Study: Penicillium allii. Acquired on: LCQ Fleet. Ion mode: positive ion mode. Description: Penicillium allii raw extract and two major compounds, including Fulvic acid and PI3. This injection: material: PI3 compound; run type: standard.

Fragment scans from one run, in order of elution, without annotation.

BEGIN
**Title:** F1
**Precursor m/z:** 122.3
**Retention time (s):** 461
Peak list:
78.8 | 71
80.8 | 282
89.9 | 42
101.8 | 657
103.9 | 177
104.9 | 107
110.6 | 1000
122.0 | 125
END

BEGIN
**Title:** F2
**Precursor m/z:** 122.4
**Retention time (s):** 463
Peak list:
80.7 | 58
101.9 | 929
103.9 | 70
104.8 | 49
110.1 | 175
110.7 | 1000
122.1 | 52
END

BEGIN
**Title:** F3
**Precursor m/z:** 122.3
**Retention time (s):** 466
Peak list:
80.8 | 180
101.8 | 997
104.0 | 91
104.9 | 96
110.0 | 221
110.7 | 1000
122.0 | 66
END

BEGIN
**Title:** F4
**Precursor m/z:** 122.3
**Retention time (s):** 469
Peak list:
80.8 | 112
101.9 | 827
104.0 | 58
104.9 | 44
110.0 | 210
110.7 | 1000
122.0 | 65
END

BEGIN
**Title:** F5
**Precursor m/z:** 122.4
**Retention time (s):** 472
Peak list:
80.8 | 59
101.8 | 987
103.9 | 51
104.9 | 50
110.2 | 359
110.8 | 1000
122.2 | 65
END

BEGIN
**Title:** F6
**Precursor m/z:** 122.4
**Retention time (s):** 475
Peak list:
80.7 | 83
101.8 | 814
103.9 | 59
104.9 | 57
110.0 | 143
110.7 | 1000
122.1 | 58
END

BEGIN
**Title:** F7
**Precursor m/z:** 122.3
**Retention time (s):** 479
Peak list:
80.8 | 170
101.8 | 873
103.9 | 151
104.9 | 78
110.1 | 188
110.7 | 1000
122.1 | 71
END

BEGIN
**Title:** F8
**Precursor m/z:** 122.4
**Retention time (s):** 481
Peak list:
80.8 | 59
101.9 | 945
103.9 | 66
104.9 | 65
109.9 | 146
110.6 | 1000
122.2 | 90
END

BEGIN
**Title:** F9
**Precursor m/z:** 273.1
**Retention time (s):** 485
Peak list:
201.0 | 199
227.2 | 88
229.1 | 43
231.0 | 1000
255.1 | 522
END

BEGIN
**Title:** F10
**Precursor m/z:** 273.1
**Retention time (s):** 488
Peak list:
201.0 | 191
227.1 | 68
229.1 | 51
231.0 | 1000
255.1 | 594
END

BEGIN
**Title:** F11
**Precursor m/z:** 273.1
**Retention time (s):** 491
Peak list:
201.1 | 199
227.1 | 85
229.1 | 46
231.0 | 1000
255.1 | 519
END

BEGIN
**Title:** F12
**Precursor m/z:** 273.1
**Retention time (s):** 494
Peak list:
201.1 | 213
227.0 | 89
229.1 | 54
231.0 | 1000
245.2 | 40
255.1 | 542
END
